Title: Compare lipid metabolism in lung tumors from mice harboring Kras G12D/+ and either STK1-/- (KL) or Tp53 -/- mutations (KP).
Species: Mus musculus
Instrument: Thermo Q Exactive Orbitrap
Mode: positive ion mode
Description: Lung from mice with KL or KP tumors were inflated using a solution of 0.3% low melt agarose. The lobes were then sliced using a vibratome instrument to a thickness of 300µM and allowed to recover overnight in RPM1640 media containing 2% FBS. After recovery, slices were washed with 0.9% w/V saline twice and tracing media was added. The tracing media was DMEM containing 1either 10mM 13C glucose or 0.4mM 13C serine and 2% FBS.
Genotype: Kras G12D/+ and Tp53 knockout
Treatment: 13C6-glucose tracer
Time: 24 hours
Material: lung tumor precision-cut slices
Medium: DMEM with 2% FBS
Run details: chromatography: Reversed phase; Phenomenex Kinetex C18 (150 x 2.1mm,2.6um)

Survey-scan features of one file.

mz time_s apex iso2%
899.773 656 2.0e6 -
683.570 656 1.3e6 -
679.557 656 1.1e6 -
752.543 656 9.3e5 -
826.758 657 2.2e6 -
749.532 657 1.6e6 -
685.576 657 1.3e6 63
715.550 657 1.2e6 -
566.513 657 1.1e6 -
820.579 657 6.6e6 11
797.532 657 5.9e6 11
822.745 657 4.8e6 -
834.785 657 3.3e6 -
803.553 657 2.8e6 -
827.762 657 2.4e6 -
713.511 657 1.7e6 -
676.529 657 1.6e6 -
779.532 657 1.4e6 -
800.542 657 1.3e6 -
874.590 657 1.3e6 -
712.540 657 1.1e6 -
796.578 658 9.2e6 12
894.615 658 6.4e6 12
779.553 658 4.9e6 -
834.527 658 3.2e6 -
836.792 658 2.5e6 -
817.569 658 2.2e6 -
693.516 658 1.8e6 -
897.548 658 1.3e6 -
794.532 658 1.2e6 -
942.616 658 1.2e6 -
897.626 658 9.4e5 -
810.528 658 7.4e6 -
690.506 658 3.4e6 18
837.795 658 2.7e6 -
811.559 658 2.6e6 -
705.553 658 2.4e6 -
835.579 658 1.2e6 -
707.541 658 1.1e6 -
801.573 658 9.8e5 -
848.770 658 9.8e5 -
637.519 659 2.8e6 -
914.574 659 3.2e6 -
911.564 659 1.9e6 -
787.559 659 1.9e6 -
788.563 659 1.6e6 -
886.611 660 3.7e6 -
928.590 660 3.7e6 25
886.580 660 3.4e6 -
931.601 660 2.2e6 32
730.528 660 2.1e6 -
802.520 660 1.3e6 -
770.533 660 9.2e5 -
589.519 660 7.4e6 -
891.578 660 5.3e6 -
616.529 660 5.0e6 -
866.575 660 2.8e6 -
893.584 660 2.8e6 -
849.548 660 2.5e6 -
654.545 660 2.5e6 26
889.620 660 1.1e6 -
809.636 660 1.0e6 -
807.629 660 9.9e5 -
1458.039 660 9.6e5 -
873.548 661 6.6e6 20
755.532 661 5.4e6 -
918.616 661 3.2e6 -
795.589 661 2.8e6 64
793.583 661 2.4e6 -
700.488 661 2.4e6 -
592.529 661 2.3e6 -
1356.008 661 1.4e6 45
912.568 661 1.3e6 -
1359.017 661 1.1e6 -
731.532 661 1.2e7 14
855.653 661 9.6e6 14
752.522 661 8.7e6 11
705.597 661 6.7e6 33
821.553 661 2.8e6 -
561.524 661 2.3e6 -
794.585 661 2.0e6 -
837.642 661 1.4e6 -
799.602 661 1.3e6 -
862.580 662 2.3e6 -
1404.027 662 9.6e5 -
743.553 662 3.3e6 37
948.330 662 2.6e6 -
574.580 662 2.2e6 -
752.581 662 1.4e6 -
756.597 662 1.4e6 -
1401.017 662 1.3e6 -
1407.036 662 1.2e6 -
741.577 662 9.4e5 -
729.537 663 6.0e6 -
566.553 663 4.0e6 -
564.547 663 3.8e6 -
568.560 663 3.5e6 -
576.587 663 2.5e6 -
696.475 663 2.3e6 -
726.526 663 2.3e6 -
572.574 663 1.9e6 -
580.600 663 1.6e6 -
947.524 663 1.6e6 -
758.603 663 1.0e6 -
559.530 663 9.8e5 -
755.593 663 9.4e5 -
786.528 663 4.9e6 -
751.558 663 4.8e6 -
1081.699 663 3.8e6 28
562.540 663 3.0e6 -
776.522 663 2.6e6 -
578.593 663 2.4e6 -
757.537 663 2.4e6 -
613.271 663 2.4e6 -
563.543 663 2.3e6 -
805.536 663 2.3e6 -
560.533 663 2.2e6 -
570.567 663 1.9e6 -
840.575 663 1.7e6 62
561.537 663 1.6e6 -
745.499 663 1.5e6 -
823.548 663 1.5e6 -
822.527 663 1.5e6 -
972.734 663 1.4e6 -
573.577 663 1.4e6 -
754.589 663 1.1e6 -
1560.058 663 1.1e6 -
1279.825 663 1.0e6 -
1237.814 663 9.4e5 -
840.558 664 8.0e6 13
857.585 664 7.4e6 12
748.548 664 6.8e6 -
536.277 664 1.6e6 -
895.569 664 1.5e6 -
558.527 664 1.3e6 -
554.288 664 1.1e6 -
968.529 664 9.8e5 -
657.235 665 1.1e7 8
793.549 665 4.3e6 -
1263.830 665 3.0e6 31
772.548 665 1.4e6 -
816.574 665 5.1e6 -
960.532 665 4.3e6 -
1065.705 665 3.4e6 -
739.526 665 2.0e6 -
799.548 665 2.0e6 -
736.512 665 2.0e6 -
649.401 665 1.4e6 -
778.558 665 1.4e6 -
802.559 665 1.1e6 -
776.579 666 3.7e6 -
512.277 666 3.1e6 -
732.553 666 3.0e6 -
709.585 666 2.8e6 -
723.540 666 2.7e6 -
709.608 666 1.5e6 -
635.539 666 9.4e5 -
769.548 666 9.2e6 -
798.527 666 3.7e6 -
1033.734 666 3.2e6 19
711.592 666 2.9e6 93
530.287 666 2.6e6 -
707.578 666 1.6e6 -
768.517 666 1.5e6 -
639.535 666 1.3e6 -
792.543 666 1.0e6 -
960.626 667 3.2e6 -
802.538 667 2.8e6 -
706.538 667 2.8e6 -
583.508 667 1.7e6 -
715.605 667 1.6e6 -
888.595 667 1.5e6 -
770.532 667 1.1e6 -
673.230 667 1.0e6 -
719.532 667 2.1e6 -
768.545 667 1.9e6 -
1586.073 667 1.2e6 -
736.548 667 1.1e6 -
714.506 667 1.1e6 -
1024.678 668 4.4e6 22
586.549 668 3.0e6 -
546.310 668 1.0e6 -
801.575 668 9.4e5 -
594.576 668 5.1e6 -
588.555 668 4.8e6 -
771.514 668 2.8e6 -
587.552 668 2.2e6 -
1450.085 668 2.1e6 35
596.582 668 1.9e6 -
786.626 668 1.8e6 -
778.598 668 1.8e6 99
781.609 668 1.4e6 -
935.622 668 9.7e5 -
769.598 668 9.6e5 -
788.632 668 9.4e5 -
936.626 669 1.0e7 14
590.562 669 7.5e6 -
592.569 669 6.8e6 -
752.542 669 5.3e6 -
1498.058 669 4.0e6 49
679.448 669 3.5e6 -
589.559 669 3.3e6 -
1504.077 669 3.2e6 34
659.512 669 3.0e6 -
1229.772 669 2.9e6 35
782.612 669 2.8e6 92
1511.054 669 1.7e6 -
585.545 669 1.6e6 -
765.586 669 1.4e6 -
767.592 669 1.2e6 -
763.578 669 1.2e6 -
598.589 669 9.6e5 -
912.626 669 3.8e6 -
1660.090 669 1.4e6 -
730.609 669 1.2e6 -
1462.078 669 1.2e6 70
898.625 669 1.0e6 -
1529.064 669 9.6e5 -
726.596 670 2.0e6 -
771.561 670 2.0e6 -
731.613 670 1.9e6 -
1612.088 670 1.6e6 -
587.540 670 1.5e6 -
764.562 670 1.1e6 -
897.621 670 1.1e6 -
1636.090 670 2.5e6 49
724.589 670 2.1e6 -
615.534 670 1.7e6 -
1642.110 670 1.2e6 -
1674.087 670 1.0e6 -
931.600 671 1.0e7 16
1453.048 671 5.1e6 52
725.592 671 2.5e6 -
727.599 671 2.5e6 91
746.533 671 1.8e6 -
1653.104 671 1.1e6 -
1465.088 671 9.8e5 -
933.546 671 9.6e5 -
796.567 671 9.3e5 -
810.567 671 9.7e6 10
677.559 671 8.9e6 14
708.552 671 7.3e6 -
914.574 671 5.7e6 -
1408.039 671 1.2e6 -
722.583 672 3.6e6 -
1754.135 672 2.6e6 -
763.557 672 2.2e6 -
889.620 672 1.3e6 -
777.574 672 6.5e6 19
870.616 672 4.4e6 19
774.564 672 3.4e6 -
911.613 672 3.3e6 -
1791.148 672 1.6e6 86
1767.148 672 1.3e6 53
819.598 672 1.2e6 -
932.863 672 1.1e6 -
643.588 672 1.1e6 -
1774.122 673 8.2e6 62
833.564 673 5.3e6 -
913.620 673 4.6e6 32
583.324 673 2.3e6 -
639.575 673 1.5e6 -
638.571 673 1.4e6 -
1591.080 673 1.2e6 -
622.480 673 1.2e6 -
830.554 673 1.1e7 -
620.566 673 4.8e6 -
1750.122 673 4.6e6 69
1650.088 673 1.8e6 -
1755.138 673 1.7e6 -
641.581 673 1.4e6 -
1595.092 673 1.1e6 -
917.635 673 1.1e6 -
603.293 673 1.1e6 -
736.548 674 1.2e6 -
783.574 674 9.6e5 -
886.786 674 5.7e6 -
896.594 674 3.4e6 36
809.605 674 3.3e6 -
852.554 674 2.6e6 97
662.475 674 2.1e6 -
910.549 674 2.1e6 -
640.578 674 1.9e6 -
740.562 674 1.5e6 -
895.591 674 1.5e6 -
642.585 674 1.3e6 -
918.638 674 1.2e6 -
822.564 674 1.2e6 -
872.595 674 1.0e6 -
635.561 674 1.0e6 -
637.568 674 1.0e6 -
1479.064 674 9.5e5 -
821.604 674 9.4e5 -
1654.111 674 9.3e5 -
634.557 674 9.2e5 -
739.558 675 2.0e6 -
952.823 675 1.9e6 -
745.578 675 1.2e6 -
1723.101 676 2.9e6 89
741.565 676 2.1e6 77
609.554 676 1.7e6 -
1651.095 676 1.5e6 -
738.555 676 1.4e6 -
693.600 676 1.0e7 -
734.569 676 5.3e6 -
862.785 676 3.9e6 -
1675.100 676 3.8e6 63
887.789 676 3.8e6 -
675.590 676 3.5e6 -
909.546 676 3.0e6 -
805.574 676 1.7e6 -
882.571 676 1.7e6 -
737.552 676 1.4e6 -
1480.067 676 1.1e6 -
1699.100 677 5.7e6 57
840.556 677 5.1e6 -
835.580 677 3.3e6 -
856.774 677 2.1e6 -
800.602 677 1.9e6 -
1727.116 677 1.8e6 -
1773.005 677 1.6e6 56
686.512 677 1.6e6 -
767.542 677 1.2e6 -
904.814 677 1.2e6 -
831.559 677 5.5e6 -
840.574 677 4.0e6 21
828.553 677 3.7e6 -
789.573 677 3.6e6 -
887.005 677 2.6e6 -
846.594 677 2.4e6 -
856.569 677 1.6e6 -
649.401 677 1.2e6 -
827.663 677 1.1e6 -
843.584 677 1.0e6 -
663.479 677 9.5e5 -
727.575 678 6.0e6 -
832.569 678 5.6e6 -
785.561 678 3.0e6 101
791.581 678 2.3e6 -
813.976 678 2.1e6 -
1648.079 678 1.8e6 -
798.565 678 1.5e6 -
1626.946 678 1.1e6 -
695.607 678 9.4e5 -
794.552 678 3.5e6 -
698.542 678 3.3e6 -
1625.083 678 3.0e6 40
873.621 678 1.6e6 -
820.549 678 1.3e6 -
686.476 678 9.6e5 -
858.525 678 9.3e5 -
700.550 679 4.1e6 -
705.565 679 3.8e6 59
823.548 679 2.0e6 -
1261.814 679 1.6e6 -
520.509 679 1.2e6 -
793.559 679 1.0e6 -
781.570 679 4.2e6 -
699.546 679 3.2e6 -
766.539 679 2.5e6 -
745.548 679 1.7e6 -
1505.079 679 1.6e6 -
874.664 679 1.4e6 -
803.590 679 1.4e6 -
1587.084 679 1.3e6 57
856.595 679 1.2e6 -
806.571 679 1.2e6 -
837.576 679 1.1e6 -
798.594 680 1.0e7 -
816.575 680 8.0e6 20
795.584 680 3.2e6 47
1624.079 680 3.0e6 -
916.590 680 2.4e6 -
1600.079 680 2.1e6 93
790.577 680 2.1e6 -
728.577 680 2.0e6 -
1627.950 680 1.3e6 -
1593.103 680 1.1e6 -
1508.076 680 1.0e6 -
763.567 680 9.8e6 -
775.548 680 9.6e6 -
762.564 680 9.3e6 -
761.561 680 8.9e6 -
717.526 680 5.7e6 -
913.580 680 5.5e6 -
819.584 680 5.4e6 19
822.594 680 5.2e6 -
656.560 680 4.2e6 25
799.547 680 4.2e6 -
933.616 680 3.1e6 28
802.558 680 2.9e6 -
834.526 680 2.8e6 -
844.614 680 1.8e6 -
1026.693 680 1.7e6 -
636.496 680 9.8e5 -
653.550 681 1.1e7 18
765.574 681 9.1e6 88
930.606 681 8.3e6 -
764.571 681 8.2e6 -
769.588 681 5.2e6 35
